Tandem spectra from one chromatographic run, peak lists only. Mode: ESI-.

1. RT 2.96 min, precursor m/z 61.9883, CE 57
61.9883 100

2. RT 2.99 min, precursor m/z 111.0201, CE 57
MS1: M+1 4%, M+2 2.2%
111.0200 100
59.0879 9
69.0427 7

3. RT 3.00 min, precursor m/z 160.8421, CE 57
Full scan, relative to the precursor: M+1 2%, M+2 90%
160.8422 100
116.9285 44
99.9260 12
142.9250 8
61.9884 4
92.9285 2

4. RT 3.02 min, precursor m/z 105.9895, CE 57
59.9964 100
105.9894 16

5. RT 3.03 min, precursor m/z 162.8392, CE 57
162.8392 100
61.9882 14
66.0098 3
118.9253 3
112.9351 3
104.9042 2
116.9284 2
84.0603 2
94.8976 2

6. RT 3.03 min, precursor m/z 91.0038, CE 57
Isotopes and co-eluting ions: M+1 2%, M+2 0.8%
74.4847 100

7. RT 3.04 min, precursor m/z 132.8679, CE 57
132.8679 100
117.9783 2
62.7425 1
81.2605 1
60.1171 1
102.0976 1
87.6645 1

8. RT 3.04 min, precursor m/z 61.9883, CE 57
61.9883 100

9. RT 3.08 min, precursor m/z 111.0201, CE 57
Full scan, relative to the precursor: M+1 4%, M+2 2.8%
111.0199 100
101.8450 7
104.4552 7

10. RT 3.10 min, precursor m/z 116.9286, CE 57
116.9286 100
99.9259 74
73.0295 58
99.0089 5
100.9260 3

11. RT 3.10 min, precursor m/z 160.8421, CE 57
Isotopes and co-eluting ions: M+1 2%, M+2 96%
160.8422 100
116.9286 34
99.9257 7
142.9249 6
115.9209 2
61.9884 2
147.9957 2
89.9057 2

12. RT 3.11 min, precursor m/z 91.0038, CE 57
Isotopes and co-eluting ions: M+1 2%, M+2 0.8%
66.8314 100
69.7822 95
57.3333 92
58.7781 90

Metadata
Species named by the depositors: Eggerthella lenta
Acquired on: Thermo Q Exactive HF hybrid Orbitrap
This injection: chromatography: HILIC; ACQUITY UPLC BEH Amide (150 x 2.1mm,1.7um); material: Bacterial culture supernatant
Study: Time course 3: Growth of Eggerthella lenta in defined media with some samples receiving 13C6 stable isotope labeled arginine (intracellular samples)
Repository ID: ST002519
